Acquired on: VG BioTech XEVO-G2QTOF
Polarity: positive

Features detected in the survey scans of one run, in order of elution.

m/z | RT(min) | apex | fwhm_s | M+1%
236.963 | 12.31 | 4.8e2 | 1 | -
365.178 | 12.31 | 3.5e2 | 1 | -
202.178 | 12.31 | 2.9e2 | 1 | -
335.195 | 12.31 | 4.6e2 | 2 | -
367.190 | 12.31 | 2.8e2 | 1 | 32
365.167 | 12.32 | 3.2e2 | 1 | -
111.020 | 12.32 | 3.2e2 | 2 | -
153.142 | 12.32 | 4.9e2 | 2 | -
100.075 | 12.32 | 2.8e2 | 1 | -
367.184 | 12.33 | 4.4e2 | 1 | -
225.169 | 12.33 | 6.1e2 | 1 | -
158.117 | 12.33 | 3.0e2 | 2 | -
349.176 | 12.34 | 5.2e2 | 3 | -
349.181 | 12.34 | 4.4e2 | 2 | -
335.196 | 12.34 | 4.0e2 | 1 | -
367.188 | 12.34 | 3.8e2 | 3 | -
236.964 | 12.34 | 5.1e2 | 1 | -
153.137 | 12.35 | 7.2e2 | 4 | -
171.146 | 12.35 | 5.8e2 | 1 | -
399.192 | 12.35 | 3.0e2 | 1 | -
351.194 | 12.35 | 4.0e2 | 2 | -
236.141 | 12.35 | 3.6e2 | 1 | -
363.153 | 12.35 | 3.1e2 | 1 | -
354.408 | 12.35 | 3.3e2 | 1 | -
225.166 | 12.36 | 6.0e2 | 3 | -
338.343 | 12.36 | 4.4e2 | 2 | -
335.195 | 12.36 | 4.4e2 | 1 | -
236.142 | 12.37 | 3.4e2 | 1 | -
429.237 | 12.37 | 3.0e2 | 1 | -
124.088 | 12.37 | 4.9e2 | 2 | -
335.200 | 12.37 | 4.3e2 | 1 | 28
225.167 | 12.37 | 5.4e2 | 1 | -
349.172 | 12.39 | 3.4e2 | 1 | -
353.210 | 12.39 | 3.3e2 | 2 | -
112.086 | 12.39 | 3.2e2 | 1 | -
100.074 | 12.39 | 2.8e2 | 1 | -
234.963 | 12.39 | 6.6e2 | 6 | -
226.180 | 12.39 | 3.3e2 | 1 | -
367.188 | 12.40 | 3.8e2 | 1 | -
289.143 | 12.40 | 5.2e2 | 1 | -
153.136 | 12.40 | 4.5e2 | 1 | -
171.154 | 12.40 | 3.8e2 | 1 | -
365.175 | 12.40 | 2.8e2 | 3 | -
111.019 | 12.40 | 3.6e2 | 1 | -
338.341 | 12.40 | 3.9e2 | 1 | -
187.126 | 12.41 | 3.0e2 | 2 | -
225.169 | 12.41 | 5.2e2 | 2 | -
153.142 | 12.41 | 4.5e2 | 1 | -
381.165 | 12.41 | 2.8e2 | 1 | -
231.100 | 12.41 | 3.7e2 | 1 | -
367.372 | 12.42 | 5.1e2 | 2 | -
363.157 | 12.42 | 3.2e2 | 1 | -
245.115 | 12.42 | 6.9e2 | 4 | 14
254.154 | 12.42 | 4.8e2 | 2 | -
365.168 | 12.42 | 3.6e2 | 3 | -
381.168 | 12.43 | 3.4e2 | 1 | -
536.165 | 12.43 | 6.4e2 | 2 | -
225.166 | 12.43 | 5.6e2 | 2 | -
367.184 | 12.43 | 5.5e2 | 4 | -
289.141 | 12.43 | 4.9e2 | 2 | -
170.093 | 12.43 | 3.2e2 | 1 | -
538.169 | 12.43 | 3.8e2 | 2 | -
569.358 | 12.43 | 3.6e2 | 2 | -
354.409 | 12.43 | 3.4e2 | 3 | -
236.964 | 12.43 | 6.7e2 | 1 | -
335.197 | 12.43 | 5.4e2 | 3 | -
559.095 | 12.44 | 6.8e2 | 4 | -
537.167 | 12.44 | 3.9e2 | 2 | -
130.162 | 12.44 | 3.4e2 | 1 | -
335.202 | 12.44 | 5.9e2 | 1 | -
171.152 | 12.44 | 5.0e2 | 3 | -
536.169 | 12.45 | 7.2e2 | 1 | -
236.961 | 12.45 | 4.5e2 | 2 | -
349.188 | 12.45 | 3.5e2 | 1 | -
363.156 | 12.45 | 2.9e2 | 1 | -
537.168 | 12.46 | 3.4e2 | 3 | -
569.365 | 12.46 | 5.3e2 | 3 | -
536.150 | 12.46 | 3.3e2 | 2 | -
112.083 | 12.48 | 3.0e2 | 2 | -
365.162 | 12.49 | 3.0e2 | 2 | -
234.964 | 12.49 | 6.0e2 | 4 | -
351.188 | 12.49 | 4.0e2 | 1 | -
104.110 | 12.49 | 3.7e2 | 2 | -
158.117 | 12.49 | 3.6e2 | 3 | -
226.179 | 12.49 | 3.3e2 | 1 | -
341.361 | 12.49 | 3.9e2 | 4 | -
130.159 | 12.50 | 5.1e2 | 3 | -
338.342 | 12.50 | 4.3e2 | 2 | -
349.179 | 12.50 | 4.8e2 | 2 | -
365.171 | 12.50 | 3.0e2 | 3 | -
236.963 | 12.50 | 5.5e2 | 6 | -
130.156 | 12.51 | 3.4e2 | 1 | -
240.161 | 12.51 | 3.3e2 | 1 | -
236.142 | 12.51 | 2.8e2 | 2 | -
351.190 | 12.51 | 4.1e2 | 1 | -
289.136 | 12.51 | 3.1e2 | 1 | -
158.118 | 12.51 | 3.0e2 | 4 | -
335.199 | 12.52 | 4.9e2 | 4 | -
353.213 | 12.52 | 3.2e2 | 1 | -
559.099 | 12.52 | 4.6e2 | 1 | -
233.078 | 12.52 | 3.3e2 | 2 | -
171.148 | 12.53 | 5.0e2 | 7 | -
536.162 | 12.53 | 4.1e2 | 1 | -
335.193 | 12.53 | 4.7e2 | 1 | -
367.189 | 12.53 | 3.9e2 | 1 | -
351.196 | 12.53 | 3.4e2 | 1 | -
349.175 | 12.54 | 4.9e2 | 2 | -
254.150 | 12.54 | 3.8e2 | 1 | -
349.180 | 12.55 | 4.3e2 | 1 | -
354.411 | 12.55 | 2.8e2 | 2 | -
245.114 | 12.55 | 6.7e2 | 1 | -
335.199 | 12.55 | 4.5e2 | 1 | -
558.101 | 12.55 | 3.8e2 | 1 | -
365.173 | 12.55 | 3.3e2 | 1 | -
289.137 | 12.56 | 3.9e2 | 1 | -
245.116 | 12.57 | 5.6e2 | 1 | -
365.159 | 12.57 | 2.9e2 | 1 | -
171.150 | 12.57 | 4.9e2 | 2 | -
367.186 | 12.57 | 4.5e2 | 1 | -
236.145 | 12.57 | 4.4e2 | 1 | -
558.094 | 12.57 | 3.4e2 | 1 | 53
335.204 | 12.57 | 3.1e2 | 1 | -
234.963 | 12.58 | 6.1e2 | 4 | -
289.141 | 12.58 | 5.6e2 | 4 | -
349.177 | 12.58 | 4.9e2 | 4 | -
254.153 | 12.59 | 6.2e2 | 1 | 27
202.182 | 12.59 | 4.7e2 | 1 | -
112.089 | 12.59 | 5.8e2 | 1 | -
351.196 | 12.59 | 3.1e2 | 3 | -
367.190 | 12.60 | 3.1e2 | 1 | -
338.336 | 12.60 | 3.4e2 | 1 | -
200.167 | 12.60 | 3.0e2 | 2 | -
365.173 | 12.60 | 3.9e2 | 1 | -
254.153 | 12.60 | 6.5e2 | 4 | -
202.179 | 12.60 | 3.5e2 | 1 | -
236.961 | 12.60 | 5.0e2 | 2 | -
240.159 | 12.60 | 3.2e2 | 2 | -
207.158 | 12.61 | 2.8e2 | 2 | -
236.143 | 12.61 | 5.1e2 | 4 | -
367.184 | 12.61 | 4.1e2 | 1 | -
351.191 | 12.61 | 3.8e2 | 3 | -
338.341 | 12.62 | 3.3e2 | 5 | -
226.180 | 12.63 | 3.1e2 | 3 | -
289.143 | 12.63 | 6.5e2 | 2 | -
245.115 | 12.63 | 7.1e2 | 5 | -
349.175 | 12.64 | 2.9e2 | 1 | -
363.154 | 12.64 | 2.8e2 | 1 | -
130.160 | 12.64 | 4.4e2 | 1 | -
349.180 | 12.64 | 4.8e2 | 2 | -
338.336 | 12.65 | 3.3e2 | 1 | 26
240.163 | 12.65 | 2.8e2 | 1 | -
335.198 | 12.65 | 4.2e2 | 3 | -
254.148 | 12.65 | 2.8e2 | 1 | -
202.182 | 12.66 | 3.1e2 | 3 | -
367.191 | 12.66 | 2.9e2 | 1 | -
171.149 | 12.66 | 6.2e2 | 6 | -
236.959 | 12.67 | 4.6e2 | 1 | -
289.141 | 12.67 | 6.2e2 | 3 | -
225.166 | 12.67 | 6.1e2 | 2 | -
367.189 | 12.68 | 4.1e2 | 3 | -
349.178 | 12.68 | 5.4e2 | 4 | -
153.140 | 12.68 | 3.9e2 | 1 | -
245.114 | 12.68 | 5.5e2 | 1 | -
158.118 | 12.69 | 4.3e2 | 1 | -
170.096 | 12.70 | 3.1e2 | 1 | -
104.107 | 12.70 | 7.0e2 | 4 | -
236.144 | 12.70 | 3.4e2 | 1 | -
338.346 | 12.70 | 2.8e2 | 1 | -
367.195 | 12.71 | 3.2e2 | 2 | -
338.339 | 12.71 | 2.8e2 | 1 | -
234.965 | 12.72 | 4.7e2 | 1 | -
225.166 | 12.72 | 5.2e2 | 1 | -
233.078 | 12.73 | 2.8e2 | 0 | -
234.962 | 12.73 | 6.2e2 | 4 | -
335.197 | 12.73 | 5.3e2 | 3 | -
236.963 | 12.73 | 6.9e2 | 5 | -
289.141 | 12.73 | 4.3e2 | 3 | -
187.125 | 12.74 | 3.3e2 | 1 | -
351.191 | 12.74 | 5.3e2 | 2 | -
245.114 | 12.75 | 6.4e2 | 3 | -
234.964 | 12.75 | 5.4e2 | 1 | -
158.115 | 12.75 | 3.3e2 | 1 | -
335.206 | 12.75 | 3.0e2 | 1 | -
337.212 | 12.76 | 2.9e2 | 1 | -
367.187 | 12.76 | 3.6e2 | 4 | -
338.343 | 12.76 | 3.2e2 | 1 | -
335.199 | 12.76 | 5.4e2 | 1 | -
349.180 | 12.76 | 3.9e2 | 1 | -
289.137 | 12.76 | 3.8e2 | 2 | -
245.119 | 12.76 | 3.3e2 | 1 | -
363.154 | 12.76 | 3.0e2 | 1 | -
225.170 | 12.76 | 4.4e2 | 2 | -
286.911 | 12.77 | 4.6e2 | 1 | -
183.980 | 12.77 | 4.3e2 | 1 | -
146.986 | 12.77 | 4.1e2 | 1 | -
243.886 | 12.77 | 4.0e2 | 0 | -
268.948 | 12.77 | 5.9e2 | 0 | -
441.117 | 12.77 | 5.8e2 | 1 | -
453.210 | 12.77 | 4.7e2 | 1 | -
92.005 | 12.77 | 4.6e2 | 0 | -
